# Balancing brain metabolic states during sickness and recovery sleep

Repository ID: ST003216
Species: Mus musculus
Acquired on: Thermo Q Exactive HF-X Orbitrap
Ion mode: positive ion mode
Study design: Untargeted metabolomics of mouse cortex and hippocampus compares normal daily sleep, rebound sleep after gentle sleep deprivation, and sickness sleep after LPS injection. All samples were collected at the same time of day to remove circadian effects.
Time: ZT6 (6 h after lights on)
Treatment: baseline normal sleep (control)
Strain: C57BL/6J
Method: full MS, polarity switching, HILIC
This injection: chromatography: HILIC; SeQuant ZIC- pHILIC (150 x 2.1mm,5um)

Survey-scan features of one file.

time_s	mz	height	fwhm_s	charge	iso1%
977	846.7196	1.8e5	10	-	-
977	830.7455	1.7e5	8	-	-
977	260.8889	1.7e5	9	-	-
977	578.7746	1.5e5	5	-	-
978	135.1015	2.5e6	6	-	-
978	160.9013	1.4e6	10	-	-
978	296.8465	7.6e5	9	-	-
978	334.8022	1.7e5	8	-	-
978	730.6935	1.7e5	6	-	-
979	274.8645	1.2e6	11	-	-
979	610.8181	9.2e5	16	-	-
979	79.9896	4.3e5	14	-	-
979	312.8204	3.0e5	9	-	-
979	452.8261	1.8e5	9	-	-
979	162.8995	1.7e5	10	-	-
979	474.8085	1.6e5	9	-	-
979	708.7117	1.4e5	9	-	-
980	250.0508	2.6e6	11	1	8
980	450.8283	1.4e6	10	-	-
980	94.9296	7.0e5	10	-	-
980	488.7842	4.8e5	8	-	-
980	290.8385	4.5e5	8	-	-
980	176.8753	3.6e5	8	-	-
980	254.8808	3.5e5	10	-	-
980	510.7663	2.8e5	9	-	-
980	238.9070	2.8e5	14	-	-
980	276.8628	2.2e5	9	-	-
981	412.8725	2.8e6	16	1	4
981	252.8827	2.5e6	9	-	-
981	648.7741	5.1e5	11	-	-
981	176.9666	4.2e5	17	-	-
981	466.8022	4.1e5	9	-	-
981	802.7561	3.2e5	10	-	-
981	277.0946	3.1e5	12	-	-
981	664.7481	2.7e5	8	-	-
981	824.7384	2.5e5	10	-	-
981	642.7661	2.4e5	8	-	-
981	686.7300	2.4e5	8	-	-
981	430.8441	2.1e5	8	-	-
981	862.6940	1.5e5	6	-	-
981	818.7300	1.2e5	6	-	-
982	588.8362	1.6e6	15	-	-
982	428.8465	1.5e6	10	-	-
982	626.7921	7.4e5	11	-	-
982	216.9252	5.7e5	15	-	-
982	780.7741	2.5e5	10	-	-
982	840.7119	1.6e5	7	-	-
982	392.8885	1.3e5	14	-	-
982	292.9040	1.3e5	14	-	-
984	124.0869	1.2e6	26	-	-
984	604.8102	5.6e5	10	-	-
984	786.7821	3.4e5	16	-	-
984	212.0888	2.6e5	10	-	-
984	176.9782	2.1e5	6	-	-
985	135.1015	2.6e6	8	-	-
985	122.0811	2.5e6	23	-	-
985	590.7997	1.9e5	16	-	-
985	612.7818	1.6e5	12	-	-
985	454.8286	1.2e5	15	-	-
986	390.8905	1.9e6	15	-	-
986	566.8543	9.1e5	14	-	-
986	742.8181	5.3e5	15	-	-
986	940.7638	2.1e5	15	-	-
986	962.7455	1.4e5	11	-	-
986	215.9304	1.3e5	11	-	-
986	95.9964	1.2e5	21	-	-
987	764.8002	5.3e5	14	-	-
989	352.9204	1.8e5	14	-	-
990	173.1171	1.3e5	23	-	-
991	135.1015	2.8e6	9	-	-
991	193.9925	2.1e5	21	-	-
991	438.8546	1.2e5	27	-	-
993	596.8076	1.6e5	27	-	-
994	176.9667	5.9e5	19	-	-
994	220.1819	3.4e5	183	-	-
994	552.8845	1.7e5	59	-	-
995	572.8623	1.8e6	29	1	5
995	98.9841	1.1e6	27	-	-
995	748.8268	7.5e5	29	-	-
995	215.1641	7.2e5	572	-	-
995	212.0890	3.8e5	32	-	-
995	195.1015	2.7e5	19	-	-
995	193.9927	2.6e5	24	-	-
995	276.9302	1.8e5	77	-	-
995	558.8663	1.5e5	47	-	-
996	924.7907	3.2e5	29	-	-
996	193.9754	2.4e5	41	-	-
996	396.8865	1.9e5	29	-	-
996	308.0907	1.8e5	70	-	-
997	176.9516	6.2e5	27	-	-
997	95.9964	1.6e5	11	-	-
997	88.1120	1.3e5	58	-	-
998	176.9894	6.1e5	12	-	-
998	551.8839	2.0e5	24	-	-
998	194.9947	1.6e5	28	-	-
998	176.9584	1.4e5	27	-	-
998	120.0655	1.4e5	165	-	-
999	726.8449	1.6e6	74	-	-
999	352.9218	2.8e5	12	-	-
999	176.9568	1.3e5	38	-	-
1000	122.0811	2.8e6	11	-	-
1000	132.1019	2.5e6	61	-	-
1000	178.9753	1.1e6	167	-	-
1000	176.9666	6.3e5	17	-	-
1000	572.8498	1.4e5	60	-	-
1000	176.9846	1.3e5	9	-	-
1002	902.8094	6.0e5	71	-	-
1003	98.9841	1.0e6	7	-	-
1004	106.0862	1.3e5	15	-	-
1005	176.9674	5.7e5	12	-	-
1005	196.0020	4.3e5	170	-	-
1005	212.0894	4.1e5	15	-	-
1005	193.9934	2.6e5	7	-	-
1005	239.9669	1.7e5	106	-	-
1007	152.1281	1.6e6	42	-	-
1007	926.7524	1.7e5	20	-	-
1008	228.1957	1.2e5	56	-	-
1011	135.1015	2.8e6	16	-	-
1011	132.1019	2.3e6	12	-	-
1011	136.0215	1.5e6	19	-	-
1011	212.1009	4.3e5	64	-	-
1011	352.9475	3.5e5	142	-	-
1011	194.0025	2.9e5	41	-	-
1011	140.0107	2.0e5	64	-	-
1011	210.0795	1.6e5	48	-	-
1013	98.9841	1.2e6	23	-	-
1013	193.9927	2.4e5	24	-	-
1014	352.9224	2.9e5	23	-	-
1016	176.9675	6.7e5	14	-	-
1016	95.9964	1.4e5	8	-	-
1018	176.9666	7.5e5	14	-	-
1018	352.9230	3.7e5	29	-	-
1018	176.9797	1.5e5	30	-	-
1020	574.8260	4.5e5	103	-	-
1020	99.0440	2.2e5	29	-	-
1021	176.9904	6.6e5	44	-	-
1021	176.9576	1.5e5	59	-	-
1022	212.0990	8.1e5	9	-	-
1022	212.1023	3.3e5	11	-	-
1022	352.9514	1.4e5	43	-	-
1022	400.2439	1.2e5	10	-	-
1023	135.1015	2.7e6	7	-	-
1023	194.0028	2.5e5	27	-	-
1023	352.8799	2.3e5	53	-	-
1024	124.0869	1.0e6	52	1	6
1024	106.0862	1.3e5	50	-	-
1025	132.1019	2.4e6	12	-	-
1025	352.9906	2.4e5	138	-	-
1026	86.0600	1.1e6	167	-	-
1026	750.7878	2.7e5	80	-	-
1026	176.9604	1.4e5	36	-	-
1027	158.9606	2.7e6	153	-	-
1027	115.0753	8.8e5	85	-	-
1027	95.9966	1.8e5	11	-	-
1027	712.8481	1.4e5	101	-	-
1029	124.0968	2.2e6	17	-	-
1029	176.9891	5.9e5	14	-	-
1029	135.0804	2.5e5	37	-	-
1031	176.9666	6.2e5	20	-	-
1032	536.8843	4.9e5	147	-	-
1032	584.8183	1.6e5	101	-	-
1033	132.1019	2.2e6	9	-	-
1033	239.1059	1.8e5	101	-	-
1034	721.8885	1.6e5	20	-	-
1034	137.0249	1.4e5	109	-	-
1035	280.9934	5.3e5	173	-	-
1035	95.9965	1.5e5	14	-	-
1035	187.1328	1.4e5	23	-	-
1036	124.0968	2.2e6	9	-	-
1036	352.9225	3.6e5	35	-	-
1036	193.9926	2.8e5	32	-	-
1039	135.1015	2.8e6	26	-	-
1039	91.0542	9.8e5	380	-	-
1039	212.0872	2.4e5	8	-	-
1039	178.0579	1.7e5	113	-	-
1039	118.1225	1.2e5	63	-	-
1040	171.1128	2.7e6	109	-	-
1040	176.9668	6.7e5	24	-	-
1040	176.9846	1.4e5	28	-	-
1041	122.0811	2.5e6	53	1	6
1041	86.0600	1.0e6	25	-	-
1041	212.0891	4.3e5	45	-	-
1041	113.0596	4.2e5	177	-	-
1041	352.9243	3.6e5	10	-	-
1042	95.9965	1.7e5	19	-	-
1043	98.9842	1.3e6	5	-	-
1043	93.0699	1.9e5	34	-	-
1046	132.1019	2.5e6	14	-	-
1046	171.1127	2.4e6	3	-	-
1048	213.0947	3.6e5	172	-	-
1048	219.0010	1.8e5	56	-	-
1048	213.1008	1.4e5	9	-	-
1051	132.1019	2.4e6	8	-	-
1051	199.9871	1.3e6	159	-	-
1051	728.8063	6.2e5	127	-	-
1052	171.1128	2.8e6	15	-	-
1053	550.8681	5.6e5	144	-	-
1053	85.0648	1.4e5	18	-	-
1055	135.1015	2.8e6	12	-	-
1055	352.9225	4.1e5	24	-	-
